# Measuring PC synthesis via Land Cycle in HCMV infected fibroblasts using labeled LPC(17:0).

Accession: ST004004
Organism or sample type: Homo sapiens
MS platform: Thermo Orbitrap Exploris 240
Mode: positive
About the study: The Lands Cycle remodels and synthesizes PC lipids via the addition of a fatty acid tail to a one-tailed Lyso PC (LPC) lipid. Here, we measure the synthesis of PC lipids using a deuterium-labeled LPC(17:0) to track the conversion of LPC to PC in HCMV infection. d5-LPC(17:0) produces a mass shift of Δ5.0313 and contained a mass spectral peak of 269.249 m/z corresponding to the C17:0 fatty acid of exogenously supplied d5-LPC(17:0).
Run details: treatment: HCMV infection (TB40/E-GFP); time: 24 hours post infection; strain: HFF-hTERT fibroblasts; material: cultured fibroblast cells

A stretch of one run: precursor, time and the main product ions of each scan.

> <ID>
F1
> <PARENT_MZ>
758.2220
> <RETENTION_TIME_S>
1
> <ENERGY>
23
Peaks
299.0616 <100.0>
429.0884 <73.9>
503.1067 <60.0>
355.0696 <57.3>
415.0359 <46.1>
359.0287 <39.2>
281.0506 <36.7>
239.0947 <24.0>
221.0846 <17.7>
149.0449 <13.1>
//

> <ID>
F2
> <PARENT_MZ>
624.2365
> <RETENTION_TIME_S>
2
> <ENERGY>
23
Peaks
517.4272 <100.0>
295.1035 <98.9>
88.9786 <89.4>
119.0080 <87.0>
502.4655 <80.6>
451.7167 <80.5>
//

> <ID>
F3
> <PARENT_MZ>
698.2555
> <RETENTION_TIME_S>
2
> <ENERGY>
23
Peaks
295.1032 <100.0>
239.0947 <52.9>
369.1201 <46.7>
586.0159 <37.9>
553.1287 <34.2>
74.9991 <28.4>
99.0885 <28.4>
102.8775 <28.1>
116.9745 <27.0>
144.9784 <26.9>
//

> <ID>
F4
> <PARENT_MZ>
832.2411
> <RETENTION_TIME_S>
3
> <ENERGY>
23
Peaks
355.0700 <100.0>
299.0614 <40.5>
429.0897 <19.3>
221.0848 <13.2>
239.0949 <13.1>
281.0529 <11.9>
503.1093 <9.8>
359.0305 <9.7>
712.2346 <9.1>
103.9670 <7.7>
//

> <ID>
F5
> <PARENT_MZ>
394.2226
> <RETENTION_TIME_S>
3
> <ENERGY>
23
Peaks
116.1078 <100.0>
266.7512 <94.2>
292.7503 <89.3>
261.0806 <86.7>
//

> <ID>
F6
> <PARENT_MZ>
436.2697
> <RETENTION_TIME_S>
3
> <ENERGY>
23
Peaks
91.5798 <100.0>
252.7046 <90.1>
404.8078 <85.8>
121.4603 <85.6>
369.6589 <83.0>
71.4291 <82.4>
92.5383 <82.2>
149.5997 <78.9>
165.8380 <78.0>
//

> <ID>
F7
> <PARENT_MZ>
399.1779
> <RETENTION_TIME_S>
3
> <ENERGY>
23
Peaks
399.1774 <100.0>
203.0815 <5.4>
371.7236 <4.0>
203.2039 <3.7>
69.0023 <3.4>
224.8134 <3.3>
272.8969 <3.3>
172.0795 <3.0>
//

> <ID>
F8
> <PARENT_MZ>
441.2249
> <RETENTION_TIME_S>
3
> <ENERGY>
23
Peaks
441.2244 <100.0>
124.0898 <5.0>
201.9321 <4.7>
82.9589 <4.5>
//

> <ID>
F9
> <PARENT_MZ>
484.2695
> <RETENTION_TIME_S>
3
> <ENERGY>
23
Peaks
484.2751 <100.0>
88.9259 <66.0>
231.2148 <65.5>
78.1631 <65.3>
85.8518 <62.5>
82.8589 <61.7>
//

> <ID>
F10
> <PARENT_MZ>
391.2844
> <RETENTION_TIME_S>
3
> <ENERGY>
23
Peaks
51.9086 <100.0>
76.8801 <95.8>
88.9782 <94.7>
152.9267 <81.7>
//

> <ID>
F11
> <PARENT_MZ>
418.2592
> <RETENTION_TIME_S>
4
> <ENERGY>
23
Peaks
202.0656 <100.0>
254.8193 <73.2>
382.4996 <63.4>
51.4880 <62.4>
96.7255 <58.8>
88.8470 <53.3>
97.8513 <52.6>
189.4594 <52.5>
182.7375 <51.4>
72.5541 <49.8>
//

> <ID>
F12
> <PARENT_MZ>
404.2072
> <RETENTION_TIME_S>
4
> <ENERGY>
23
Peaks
55.9173 <100.0>
91.9012 <96.2>
243.1068 <92.7>
131.0444 <90.7>
78.9969 <78.2>
//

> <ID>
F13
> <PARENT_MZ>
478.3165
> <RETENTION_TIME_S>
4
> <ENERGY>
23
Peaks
76.5406 <100.0>
59.8447 <99.5>
177.7767 <94.6>
74.2242 <93.5>
89.2874 <90.5>
107.1277 <87.2>
216.6104 <86.8>
74.2280 <85.5>
55.2280 <80.5>
//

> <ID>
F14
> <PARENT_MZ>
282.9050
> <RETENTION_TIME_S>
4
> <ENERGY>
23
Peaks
95.2078 <100.0>
264.6197 <95.0>
84.3392 <90.0>
52.4213 <89.4>
101.8887 <89.1>
64.9178 <83.2>
55.3166 <82.9>
101.3789 <78.5>
//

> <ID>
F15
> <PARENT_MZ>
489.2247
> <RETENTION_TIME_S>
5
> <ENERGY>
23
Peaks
489.2256 <100.0>
231.8473 <8.1>
357.0460 <7.1>
194.0529 <7.1>
136.0866 <6.8>
//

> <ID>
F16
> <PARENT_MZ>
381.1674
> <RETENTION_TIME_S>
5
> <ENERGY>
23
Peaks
381.1671 <100.0>
50.9533 <9.0>
78.9495 <8.8>
57.9132 <7.9>
62.0385 <7.5>
//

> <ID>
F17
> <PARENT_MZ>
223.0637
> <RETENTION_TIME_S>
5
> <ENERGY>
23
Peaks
223.0637 <100.0>
202.0889 <23.1>
118.9093 <13.6>
212.9999 <12.0>
209.1205 <11.7>
109.0745 <11.5>
61.9375 <11.0>
//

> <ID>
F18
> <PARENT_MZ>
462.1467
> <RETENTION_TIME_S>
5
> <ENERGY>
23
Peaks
405.2847 <100.0>
79.9253 <93.7>
163.9061 <90.5>
339.7867 <89.8>
//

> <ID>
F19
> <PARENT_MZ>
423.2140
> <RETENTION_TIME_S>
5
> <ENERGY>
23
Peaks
423.2142 <100.0>
202.0656 <16.8>
316.3924 <9.0>
331.8240 <8.9>
354.1142 <8.4>
120.8995 <8.3>
100.8533 <7.7>
59.0378 <7.4>
//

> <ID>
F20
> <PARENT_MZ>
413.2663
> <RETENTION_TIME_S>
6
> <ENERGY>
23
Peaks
413.2646 <100.0>
202.0658 <28.8>
276.0284 <17.5>
96.8834 <17.3>
99.8802 <16.6>
159.1424 <16.2>
//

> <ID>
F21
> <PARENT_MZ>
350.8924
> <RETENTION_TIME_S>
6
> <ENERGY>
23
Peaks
90.9766 <100.0>
103.0927 <83.0>
61.0424 <79.8>
119.8748 <79.1>
173.0284 <76.3>
133.8826 <72.4>
//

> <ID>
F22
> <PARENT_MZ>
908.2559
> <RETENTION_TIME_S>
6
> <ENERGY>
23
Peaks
596.8643 <100.0>
152.9256 <71.9>
621.1304 <71.0>
110.9037 <70.4>
//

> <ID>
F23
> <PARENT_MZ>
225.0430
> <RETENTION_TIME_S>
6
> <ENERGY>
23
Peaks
225.0429 <100.0>
114.9335 <22.3>
//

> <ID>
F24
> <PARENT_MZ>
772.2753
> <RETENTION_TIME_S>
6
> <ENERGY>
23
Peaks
734.6821 <100.0>
639.1587 <82.7>
730.1765 <82.0>
230.2294 <76.8>
472.8397 <73.3>
741.0071 <71.9>
348.3839 <71.8>
696.9918 <71.5>
352.2383 <70.0>
116.0783 <68.0>
//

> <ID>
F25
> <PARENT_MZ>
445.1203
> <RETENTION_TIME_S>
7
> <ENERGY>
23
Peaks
359.0281 <100.0>
274.1218 <51.6>
51.8950 <51.2>
103.0168 <50.7>
173.9201 <44.9>
//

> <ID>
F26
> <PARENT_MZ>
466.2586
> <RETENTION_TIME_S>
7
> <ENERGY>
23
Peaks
425.8904 <100.0>
462.7254 <92.8>
146.0442 <88.7>
433.6764 <84.7>
424.1263 <79.0>
50.9992 <75.0>
//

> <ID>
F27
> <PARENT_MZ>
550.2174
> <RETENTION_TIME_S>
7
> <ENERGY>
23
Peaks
261.2666 <100.0>
68.0689 <97.8>
466.0966 <96.2>
535.0748 <95.4>
139.9172 <92.0>
247.8837 <88.7>
121.8370 <86.5>
98.1006 <82.7>
//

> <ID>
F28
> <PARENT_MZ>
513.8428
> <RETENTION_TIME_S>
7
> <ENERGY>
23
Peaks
294.0640 <100.0>
65.0917 <95.5>
221.2453 <95.4>
291.7456 <94.5>
89.9357 <85.8>
//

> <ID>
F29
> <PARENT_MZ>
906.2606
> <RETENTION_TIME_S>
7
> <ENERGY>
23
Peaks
107.9665 <100.0>
429.0887 <91.3>
257.2640 <80.3>
196.9967 <77.0>
621.9649 <75.7>
516.2935 <68.6>
499.2415 <65.8>
173.1104 <63.7>
//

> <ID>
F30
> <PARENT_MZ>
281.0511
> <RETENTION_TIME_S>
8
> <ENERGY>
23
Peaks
281.0510 <100.0>
152.8699 <88.4>
53.0700 <83.2>
128.9388 <82.0>
146.1423 <77.5>
234.0172 <77.5>
64.9659 <75.7>
55.9961 <70.6>
66.9688 <65.7>
//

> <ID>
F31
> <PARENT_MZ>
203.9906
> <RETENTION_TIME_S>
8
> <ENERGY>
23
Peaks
203.9906 <100.0>
87.9819 <19.3>
97.9152 <18.9>
101.8777 <18.8>
72.1038 <18.5>
49.0126 <17.7>
117.9106 <17.0>
184.0872 <16.7>
//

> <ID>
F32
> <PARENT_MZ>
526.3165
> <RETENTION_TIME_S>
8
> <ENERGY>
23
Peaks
93.7535 <100.0>
120.5937 <97.1>
162.5744 <97.0>
166.7027 <92.3>
109.6863 <86.6>
117.9244 <81.6>
129.9615 <80.3>
60.4502 <80.1>
85.7612 <79.2>
387.7442 <77.8>
//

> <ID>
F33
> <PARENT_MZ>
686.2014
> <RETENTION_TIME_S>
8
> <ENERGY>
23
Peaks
279.8252 <100.0>
395.5373 <95.4>
75.0443 <93.9>
141.7401 <91.6>
122.3594 <85.7>
//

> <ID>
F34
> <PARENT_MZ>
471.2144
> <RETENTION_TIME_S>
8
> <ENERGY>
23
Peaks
471.2136 <100.0>
160.9548 <19.1>
119.0682 <17.7>
65.0743 <16.4>
72.9801 <16.3>
171.9973 <16.0>
//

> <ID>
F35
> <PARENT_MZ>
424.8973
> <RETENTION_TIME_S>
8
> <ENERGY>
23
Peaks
202.0889 <100.0>
133.1223 <57.8>
56.9113 <54.3>
77.9704 <50.5>
64.0620 <49.8>
//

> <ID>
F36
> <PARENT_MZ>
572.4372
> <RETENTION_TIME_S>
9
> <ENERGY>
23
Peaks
347.2538 <100.0>
515.9440 <89.3>
116.8971 <85.9>
152.8245 <85.8>
190.9377 <85.2>
235.0995 <81.6>
//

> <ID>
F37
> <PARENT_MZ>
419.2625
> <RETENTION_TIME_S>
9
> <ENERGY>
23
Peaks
224.8434 <100.0>
269.3157 <90.3>
362.9015 <86.6>
342.9254 <73.3>
51.9009 <71.2>
154.8051 <71.0>
77.0499 <66.2>
//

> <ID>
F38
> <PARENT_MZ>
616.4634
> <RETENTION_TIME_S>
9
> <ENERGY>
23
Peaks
570.8344 <100.0>
561.7478 <98.9>
346.2861 <91.2>
224.7974 <89.8>
270.8380 <88.6>
392.4022 <87.0>
543.3053 <85.2>
65.9529 <81.0>
262.1508 <78.8>
543.3600 <78.3>
//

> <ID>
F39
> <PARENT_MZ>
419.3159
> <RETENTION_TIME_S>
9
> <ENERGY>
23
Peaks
350.8929 <100.0>
269.9145 <91.2>
331.1925 <87.7>
138.9176 <87.5>
167.8148 <87.2>
//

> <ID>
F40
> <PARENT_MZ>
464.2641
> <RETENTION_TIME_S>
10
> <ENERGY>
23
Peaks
403.7331 <100.0>
139.9416 <85.0>
206.1796 <83.4>
64.9518 <81.7>
310.7668 <78.2>
63.8967 <77.5>
//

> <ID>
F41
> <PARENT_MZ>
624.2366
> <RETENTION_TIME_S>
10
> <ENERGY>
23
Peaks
198.7637 <100.0>
88.9784 <95.1>
621.6918 <85.5>
509.6659 <83.1>
394.2974 <81.6>
324.7881 <73.8>
//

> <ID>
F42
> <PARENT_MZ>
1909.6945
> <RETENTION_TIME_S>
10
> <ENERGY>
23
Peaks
1375.6448 <100.0>
687.1898 <98.4>
858.2800 <82.0>
348.8522 <81.8>
224.1752 <79.5>
419.6822 <77.0>
378.5195 <72.6>
367.6872 <72.1>
325.8437 <71.5>
//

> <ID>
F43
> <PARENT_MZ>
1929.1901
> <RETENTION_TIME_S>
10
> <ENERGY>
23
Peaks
1280.4583 <100.0>
267.6954 <96.6>
329.9517 <95.3>
218.1651 <90.6>
432.2104 <83.6>
197.2980 <83.3>
499.3074 <83.1>
458.6144 <81.2>
276.1772 <77.1>
//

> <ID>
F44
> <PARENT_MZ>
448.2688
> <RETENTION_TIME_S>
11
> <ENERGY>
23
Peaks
68.0246 <100.0>
109.1384 <96.8>
54.9342 <96.0>
272.3142 <93.9>
205.7780 <91.2>
105.0309 <85.7>
//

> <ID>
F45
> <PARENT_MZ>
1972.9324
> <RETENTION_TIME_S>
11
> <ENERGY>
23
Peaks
1440.7230 <100.0>
354.7522 <100.0>
331.9776 <99.7>
177.6466 <98.8>
1105.1014 <98.0>
190.7162 <84.7>
264.9842 <84.6>
//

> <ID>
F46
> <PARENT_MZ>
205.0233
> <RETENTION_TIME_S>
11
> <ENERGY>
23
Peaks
205.0231 <100.0>
88.9782 <28.4>
80.1124 <13.0>
54.0545 <12.8>
186.7977 <12.5>
130.8573 <11.7>
133.0588 <11.4>
76.9988 <11.2>
//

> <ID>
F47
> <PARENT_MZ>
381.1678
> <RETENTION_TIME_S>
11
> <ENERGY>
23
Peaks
102.0042 <100.0>
218.2594 <99.2>
120.0248 <98.5>
232.7738 <97.9>
//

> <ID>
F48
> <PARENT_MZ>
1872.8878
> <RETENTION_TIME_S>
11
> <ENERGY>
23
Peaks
246.8506 <100.0>
201.8081 <88.5>
155.1243 <86.3>
318.6123 <85.8>
262.8562 <85.1>
241.4790 <82.6>
461.5034 <81.8>
227.5491 <80.8>
192.0469 <73.7>
//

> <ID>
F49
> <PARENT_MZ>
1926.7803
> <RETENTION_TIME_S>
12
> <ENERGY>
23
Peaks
192.2791 <100.0>
321.3490 <98.5>
621.8562 <98.3>
272.6133 <92.7>
256.7661 <89.2>
644.7238 <87.1>
214.4386 <83.8>
173.3707 <81.7>
//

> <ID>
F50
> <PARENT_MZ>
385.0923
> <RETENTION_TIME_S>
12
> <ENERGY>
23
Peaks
385.0921 <100.0>
185.9830 <21.2>
89.0353 <20.9>
240.2936 <20.0>
367.0942 <19.2>
//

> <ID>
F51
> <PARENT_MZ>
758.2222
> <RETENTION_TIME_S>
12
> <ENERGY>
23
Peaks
299.0618 <100.0>
429.0887 <58.8>
415.0363 <51.5>
503.1067 <50.4>
355.0698 <45.7>
281.0508 <35.1>
359.0278 <33.3>
239.0953 <21.2>
149.0450 <13.9>
221.0847 <13.0>
//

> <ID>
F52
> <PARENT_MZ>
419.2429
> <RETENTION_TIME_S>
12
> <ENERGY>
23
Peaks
202.0655 <100.0>
348.0067 <66.2>
57.9919 <56.0>
88.9782 <54.1>
203.7625 <51.0>
132.0244 <50.4>
54.0453 <47.2>
//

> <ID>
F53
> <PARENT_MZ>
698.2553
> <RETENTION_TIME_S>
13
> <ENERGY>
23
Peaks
295.1027 <100.0>
239.0939 <87.0>
369.1226 <82.5>
669.9768 <68.6>
238.1911 <64.7>
321.0502 <62.5>
568.6305 <62.0>
402.4489 <56.6>
665.9751 <55.7>
371.0873 <55.0>
//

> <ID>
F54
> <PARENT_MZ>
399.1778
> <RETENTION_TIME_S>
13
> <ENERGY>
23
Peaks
399.1777 <100.0>
250.8974 <3.3>
222.7535 <3.2>
221.7571 <3.0>
//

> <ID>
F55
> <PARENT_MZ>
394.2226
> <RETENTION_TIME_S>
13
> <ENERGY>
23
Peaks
225.2536 <100.0>
229.8318 <96.7>
76.1069 <87.8>
90.0712 <84.4>
279.2272 <77.9>
//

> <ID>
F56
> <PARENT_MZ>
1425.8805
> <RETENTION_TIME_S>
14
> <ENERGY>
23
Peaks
1188.6976 <100.0>
1372.1038 <94.9>
690.1511 <86.3>
278.1607 <82.3>
220.0832 <80.8>
532.6019 <71.4>
//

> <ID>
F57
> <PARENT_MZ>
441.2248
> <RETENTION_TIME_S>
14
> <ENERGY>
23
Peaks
441.2247 <100.0>
376.1970 <4.5>
142.8642 <4.2>
127.1204 <4.0>
//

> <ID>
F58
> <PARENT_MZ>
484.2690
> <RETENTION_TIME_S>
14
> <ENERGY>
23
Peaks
484.2746 <100.0>
62.9253 <52.0>
120.8404 <50.8>
66.9067 <50.0>
69.9423 <48.3>
76.9177 <47.4>
179.1030 <44.7>
150.9591 <44.1>
//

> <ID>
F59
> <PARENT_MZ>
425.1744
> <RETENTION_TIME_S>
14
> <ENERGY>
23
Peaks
425.1770 <100.0>
304.1200 <62.9>
277.7381 <60.9>
107.9894 <54.4>
//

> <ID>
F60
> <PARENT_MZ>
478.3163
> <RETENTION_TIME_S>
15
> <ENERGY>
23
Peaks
431.9050 <100.0>
469.4583 <97.1>
147.8558 <96.3>
274.7970 <86.5>
256.7419 <81.1>
92.8903 <77.9>
//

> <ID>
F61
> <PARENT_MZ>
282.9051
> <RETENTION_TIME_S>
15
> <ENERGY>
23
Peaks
63.0401 <100.0>
68.0237 <76.2>
136.9370 <74.9>
71.9809 <73.8>
//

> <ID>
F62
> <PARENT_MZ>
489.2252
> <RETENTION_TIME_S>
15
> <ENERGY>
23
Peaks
489.2258 <100.0>
358.7719 <9.0>
169.9570 <7.8>
52.0252 <7.8>
289.3177 <7.8>
101.9218 <7.7>
104.9554 <7.5>
296.8372 <7.4>
101.9426 <6.7>
371.0067 <6.7>
//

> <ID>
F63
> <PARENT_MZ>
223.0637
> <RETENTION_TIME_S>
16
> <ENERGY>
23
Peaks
223.0638 <100.0>
158.9509 <16.4>
62.0246 <16.2>
143.8573 <16.2>
144.1864 <16.1>
145.0751 <15.7>
56.0810 <15.3>
150.9581 <15.0>
152.1218 <14.4>
//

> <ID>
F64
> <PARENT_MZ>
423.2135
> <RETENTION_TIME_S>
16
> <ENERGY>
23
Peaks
423.2141 <100.0>
67.0595 <7.3>
89.0600 <7.2>
129.9448 <7.1>
355.3301 <7.1>
//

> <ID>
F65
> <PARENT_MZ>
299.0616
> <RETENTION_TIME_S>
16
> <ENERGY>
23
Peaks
299.0617 <100.0>
111.1221 <50.9>
85.1022 <47.1>
105.1396 <37.9>
//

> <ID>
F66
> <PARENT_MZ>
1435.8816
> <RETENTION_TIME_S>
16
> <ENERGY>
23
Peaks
231.0266 <100.0>
734.5580 <90.9>
739.8224 <89.5>
203.5181 <86.1>
//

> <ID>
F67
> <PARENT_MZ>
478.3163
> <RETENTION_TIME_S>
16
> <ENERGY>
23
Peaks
202.0657 <100.0>
373.6917 <64.6>
315.2706 <60.7>
162.8893 <57.0>
120.0097 <54.9>
291.9675 <54.4>
420.0345 <52.6>
411.9010 <51.5>
79.0711 <49.3>
//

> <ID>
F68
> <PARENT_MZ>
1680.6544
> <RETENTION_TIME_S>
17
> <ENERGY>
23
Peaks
202.0889 <100.0>
1138.4286 <73.1>
606.0859 <70.6>
267.8524 <59.4>
277.3705 <58.3>
1473.7764 <56.7>
197.2688 <53.4>
//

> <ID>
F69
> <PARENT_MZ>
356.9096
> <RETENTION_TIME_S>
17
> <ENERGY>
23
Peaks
103.1331 <100.0>
303.1035 <87.8>
354.4191 <87.2>
63.0440 <83.8>
60.9807 <82.8>
102.0773 <82.6>
78.0226 <82.1>
305.6726 <80.3>
//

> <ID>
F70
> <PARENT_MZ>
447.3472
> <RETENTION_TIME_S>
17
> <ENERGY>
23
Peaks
68.0643 <100.0>
336.0172 <89.5>
120.1038 <87.9>
204.2327 <85.5>
299.0167 <85.3>
58.0854 <82.6>
101.9455 <80.0>
//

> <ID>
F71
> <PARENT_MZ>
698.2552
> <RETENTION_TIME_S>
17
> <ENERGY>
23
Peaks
270.9880 <100.0>
210.0106 <99.7>
74.0789 <95.8>
218.2594 <95.3>
//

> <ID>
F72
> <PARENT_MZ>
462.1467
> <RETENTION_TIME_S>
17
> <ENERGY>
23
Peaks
203.0854 <100.0>
202.0656 <38.0>
160.0475 <16.8>
357.0821 <16.4>
100.9647 <16.1>
//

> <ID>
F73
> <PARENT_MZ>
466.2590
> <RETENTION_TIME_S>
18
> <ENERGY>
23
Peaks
69.0943 <100.0>
181.8968 <91.1>
154.0283 <88.0>
102.1351 <87.4>
226.7771 <86.8>
57.9054 <80.5>
//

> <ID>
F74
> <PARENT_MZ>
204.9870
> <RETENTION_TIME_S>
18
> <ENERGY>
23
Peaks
204.9869 <100.0>
88.9781 <24.1>
//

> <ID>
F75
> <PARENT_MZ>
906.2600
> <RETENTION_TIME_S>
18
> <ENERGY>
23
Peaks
429.0899 <100.0>
355.0710 <60.6>
254.7547 <57.7>
214.1237 <53.2>
228.7718 <48.3>
570.3365 <48.3>
431.3166 <46.0>
97.8578 <44.8>
//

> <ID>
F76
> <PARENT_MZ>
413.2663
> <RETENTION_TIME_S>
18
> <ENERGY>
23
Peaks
413.2651 <100.0>
331.2959 <16.8>
158.8387 <16.6>
400.2875 <14.1>
//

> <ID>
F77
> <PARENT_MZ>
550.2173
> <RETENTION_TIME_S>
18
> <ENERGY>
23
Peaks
202.0657 <100.0>
421.9634 <66.5>
75.0061 <56.3>
428.2465 <53.3>
268.8167 <52.6>
//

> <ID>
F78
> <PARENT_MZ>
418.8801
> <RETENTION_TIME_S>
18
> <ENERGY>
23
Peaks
303.7717 <100.0>
83.8999 <96.3>
110.0984 <95.1>
203.0699 <93.1>
302.0010 <86.8>
194.9701 <85.9>
259.0469 <83.8>
56.9858 <77.7>
//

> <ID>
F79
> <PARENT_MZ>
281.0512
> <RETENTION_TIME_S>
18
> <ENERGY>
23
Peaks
281.0510 <100.0>
268.7766 <46.9>
86.9566 <44.8>
59.0726 <41.0>
//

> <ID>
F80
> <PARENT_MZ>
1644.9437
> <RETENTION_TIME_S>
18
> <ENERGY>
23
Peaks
202.0889 <100.0>
150.3195 <68.5>
208.7242 <66.1>
393.2833 <66.0>
212.4316 <64.3>
567.2230 <60.9>
214.1437 <59.6>
443.0927 <59.3>
625.5649 <58.2>
642.3041 <56.2>
//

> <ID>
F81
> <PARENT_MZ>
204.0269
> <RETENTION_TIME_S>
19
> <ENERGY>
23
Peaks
204.0271 <100.0>
202.0658 <22.6>
71.0621 <17.3>
107.1067 <16.4>
98.0783 <15.3>
88.0258 <15.1>
160.9190 <14.5>
57.9122 <13.4>
//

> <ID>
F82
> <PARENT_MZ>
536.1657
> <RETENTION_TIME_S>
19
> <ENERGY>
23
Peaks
299.0622 <100.0>
202.0890 <47.4>
281.0502 <43.0>
415.0331 <29.5>
346.1676 <26.0>
256.1953 <25.3>
327.9838 <23.7>
191.8598 <23.6>
//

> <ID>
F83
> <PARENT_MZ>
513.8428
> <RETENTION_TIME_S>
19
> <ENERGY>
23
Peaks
95.1308 <100.0>
137.1248 <98.7>
302.8098 <98.4>
297.9929 <97.8>
80.0630 <87.0>
//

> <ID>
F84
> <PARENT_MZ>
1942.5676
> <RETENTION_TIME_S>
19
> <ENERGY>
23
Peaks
526.3812 <100.0>
1637.2543 <98.4>
211.5084 <94.7>
399.2065 <94.4>
440.2558 <88.6>
916.2314 <88.1>
340.5212 <80.8>
154.5799 <78.8>
416.0163 <77.6>
186.6490 <70.9>
//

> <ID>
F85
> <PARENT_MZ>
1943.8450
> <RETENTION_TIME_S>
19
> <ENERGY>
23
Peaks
202.0889 <100.0>
1825.8101 <79.9>
653.2684 <70.8>
748.4966 <66.7>
593.4646 <66.4>
1105.7383 <66.1>
722.1457 <61.7>
532.3511 <60.7>
175.0424 <60.3>
456.7386 <58.8>
//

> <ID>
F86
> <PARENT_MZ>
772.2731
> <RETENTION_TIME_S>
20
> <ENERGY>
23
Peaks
80.9479 <100.0>
107.9670 <70.0>
84.8960 <61.2>
146.0610 <60.2>
488.5346 <59.1>
95.1328 <54.7>
368.4293 <53.9>
//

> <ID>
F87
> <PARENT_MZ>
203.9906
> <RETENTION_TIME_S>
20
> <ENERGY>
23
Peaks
203.9908 <100.0>
202.0656 <26.2>
88.9782 <15.6>
149.0055 <15.1>
200.0761 <15.1>
127.8289 <15.1>
66.9032 <14.0>
//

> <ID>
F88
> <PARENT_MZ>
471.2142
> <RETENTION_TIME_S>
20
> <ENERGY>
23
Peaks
471.2140 <100.0>
281.0594 <33.4>
60.9826 <32.2>
374.2499 <30.4>
//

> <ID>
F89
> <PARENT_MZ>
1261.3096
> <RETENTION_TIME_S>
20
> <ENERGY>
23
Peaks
202.0889 <100.0>
484.8074 <53.3>
292.2048 <49.1>
222.4739 <46.8>
144.6393 <46.1>
//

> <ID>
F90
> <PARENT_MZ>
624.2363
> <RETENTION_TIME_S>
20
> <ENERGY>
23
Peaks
295.1026 <100.0>
202.0890 <96.0>
100.1218 <52.8>
541.5374 <52.5>
239.0955 <52.0>
79.9651 <49.7>
398.2057 <48.8>
517.9739 <45.3>
587.4335 <43.8>
114.1382 <43.7>
//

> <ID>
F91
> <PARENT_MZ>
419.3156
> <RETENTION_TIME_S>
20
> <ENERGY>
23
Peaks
70.9029 <100.0>
289.8656 <96.1>
149.8077 <87.9>
65.9111 <84.3>
187.8256 <83.7>
89.8667 <81.4>
63.0855 <81.4>
//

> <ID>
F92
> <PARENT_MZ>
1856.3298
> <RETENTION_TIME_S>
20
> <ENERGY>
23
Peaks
202.0890 <100.0>
424.1186 <67.8>
1330.4233 <67.5>
649.8833 <67.2>
1495.1600 <66.8>
185.1783 <62.6>
247.7759 <57.5>
153.1747 <52.9>
//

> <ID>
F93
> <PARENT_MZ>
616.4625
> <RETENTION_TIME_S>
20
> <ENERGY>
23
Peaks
308.2844 <100.0>
224.2831 <95.2>
332.0734 <94.1>
103.9663 <93.1>
316.3221 <91.3>
92.1048 <90.5>
//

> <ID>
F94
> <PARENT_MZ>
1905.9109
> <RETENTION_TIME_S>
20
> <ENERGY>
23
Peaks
618.5226 <100.0>
1248.2765 <87.6>
196.6733 <81.7>
185.8678 <79.4>
465.3842 <76.7>
252.5029 <75.3>
//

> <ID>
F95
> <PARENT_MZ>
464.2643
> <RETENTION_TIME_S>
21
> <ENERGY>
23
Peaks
361.2307 <100.0>
262.7829 <98.2>
126.8280 <91.6>
260.9873 <89.6>
421.0486 <89.4>
79.8794 <82.1>
//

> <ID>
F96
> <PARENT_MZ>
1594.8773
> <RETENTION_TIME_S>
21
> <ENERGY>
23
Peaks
465.6620 <100.0>
573.9395 <96.6>
947.7462 <87.0>
1040.5238 <82.8>
280.0393 <81.4>
387.0678 <80.6>
160.8422 <77.8>
386.6360 <77.4>
1545.2645 <75.9>
431.3698 <75.8>
//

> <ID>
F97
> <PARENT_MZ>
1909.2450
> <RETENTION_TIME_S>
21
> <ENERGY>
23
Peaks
1749.2737 <100.0>
1473.8743 <98.6>
572.0656 <93.9>
1178.8726 <93.6>
591.7973 <92.8>
1462.6420 <91.3>
656.3915 <90.2>
887.5228 <86.4>
193.7562 <86.0>
444.5586 <83.3>
//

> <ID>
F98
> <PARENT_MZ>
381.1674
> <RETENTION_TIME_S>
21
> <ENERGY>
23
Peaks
381.1674 <100.0>
202.0657 <12.4>
103.9600 <7.1>
106.0303 <6.9>
205.8441 <6.8>
135.9209 <6.2>
91.0343 <6.0>
//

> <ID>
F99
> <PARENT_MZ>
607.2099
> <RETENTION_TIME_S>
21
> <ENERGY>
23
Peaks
183.0821 <100.0>
311.8350 <88.3>
427.7675 <86.5>
368.2123 <86.1>
//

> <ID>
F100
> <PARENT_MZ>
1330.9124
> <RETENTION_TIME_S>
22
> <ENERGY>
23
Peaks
1187.9120 <100.0>
1122.3079 <90.6>
852.9124 <82.3>
678.0010 <82.2>
1199.6775 <79.3>
150.1298 <78.5>
//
